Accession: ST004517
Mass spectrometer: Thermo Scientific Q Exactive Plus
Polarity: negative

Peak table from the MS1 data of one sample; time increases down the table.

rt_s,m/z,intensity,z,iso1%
702,485.2217,4.0e5,1,30
702,439.2705,3.9e5,1,26
702,681.2037,1.6e5,1,32
702,319.1917,1.6e5,-,-
703,257.1762,3.8e5,-,-
703,709.2715,2.7e5,1,39
703,251.1292,1.4e5,-,-
704,478.3176,4.7e5,1,31
704,479.3019,1.2e5,-,-
704,419.2075,1.0e5,-,-
704,755.2987,1.1e6,1,38
704,190.9286,8.5e5,-,-
704,497.3487,7.6e5,1,31
704,635.1981,5.1e5,1,31
704,146.9387,4.8e5,-,-
704,399.2210,4.1e5,1,22
704,101.9809,3.1e5,-,-
704,753.3192,2.2e5,-,-
704,725.2298,1.6e5,1,39
704,185.9497,1.1e5,-,-
704,207.9188,1.0e5,-,-
704,483.2418,8.9e4,-,-
704,124.0016,8.8e4,-,-
705,799.3257,1.0e6,1,39
705,463.3066,6.2e5,-,-
705,525.2530,1.7e5,-,-
705,572.3254,1.1e5,-,-
706,679.2236,5.9e5,1,31
706,843.3772,5.4e5,1,50
706,495.3324,4.8e5,1,32
706,797.3463,2.4e5,-,-
706,492.3331,1.1e5,-,-
706,769.2777,9.6e4,-,-
706,505.1897,6.4e5,1,37
706,515.2689,5.7e5,1,35
706,342.1743,5.1e5,-,-
706,289.0705,4.5e5,-,-
706,565.2839,4.5e5,1,33
706,864.4980,2.4e5,-,-
706,117.0195,2.3e5,-,-
706,413.2006,2.1e5,-,-
706,406.1332,1.9e5,-,-
706,841.3973,1.9e5,-,-
706,911.5142,1.4e5,1,73
706,571.2955,1.1e5,-,-
706,411.2390,9.0e4,-,-
706,343.2128,9.0e4,-,-
706,341.1970,8.8e4,-,-
707,90.3960,7.4e5,-,-
707,723.2501,5.7e5,1,31
707,529.2843,5.5e5,1,30
707,90.2829,5.0e5,-,-
707,413.1639,3.6e5,-,-
707,101.3173,3.4e5,-,-
707,452.2402,2.8e5,-,-
707,112.8188,2.7e5,-,-
707,865.5032,2.3e5,1,59
707,581.2784,1.9e5,-,-
707,405.5281,1.9e5,-,-
707,546.1921,1.7e5,-,-
707,603.2816,1.5e5,-,-
707,451.5799,1.5e5,-,-
707,573.3106,1.5e5,-,-
707,450.9537,1.3e5,-,-
707,469.3169,1.2e5,-,-
707,836.5795,1.2e5,-,-
707,405.0041,1.1e5,-,-
707,97.4385,1.1e5,-,-
707,507.2971,1.1e5,-,-
707,455.2648,1.1e5,-,-
707,813.3065,1.1e5,-,-
707,495.2970,1.0e5,-,-
707,392.2292,1.0e5,-,-
707,557.3148,1.0e5,-,-
707,545.3152,1.0e5,-,-
707,467.2115,9.3e4,-,-
707,101.5683,9.2e4,-,-
708,539.3229,6.0e5,1,36
708,490.2432,4.9e5,1,31
708,90.1713,4.4e5,-,-
708,887.4065,4.3e5,1,45
708,411.1481,3.4e5,1,19
708,767.2990,3.2e5,1,55
708,512.2626,1.6e5,-,-
708,325.2022,1.2e5,-,-
708,84.0076,1.1e5,-,-
708,397.2594,8.8e4,-,-
709,478.3175,9.5e5,1,31
709,809.5443,6.7e5,1,45
709,524.3417,6.3e5,1,42
709,401.1273,5.5e5,1,15
709,975.4457,5.5e5,1,45
709,540.2753,5.2e5,1,27
709,451.2371,5.0e5,-,-
709,505.3290,4.7e5,1,25
709,931.4353,4.6e5,1,49
709,987.5558,4.0e5,-,-
709,551.1955,3.8e5,1,41
709,941.5476,3.6e5,-,-
709,575.2407,2.7e5,-,-
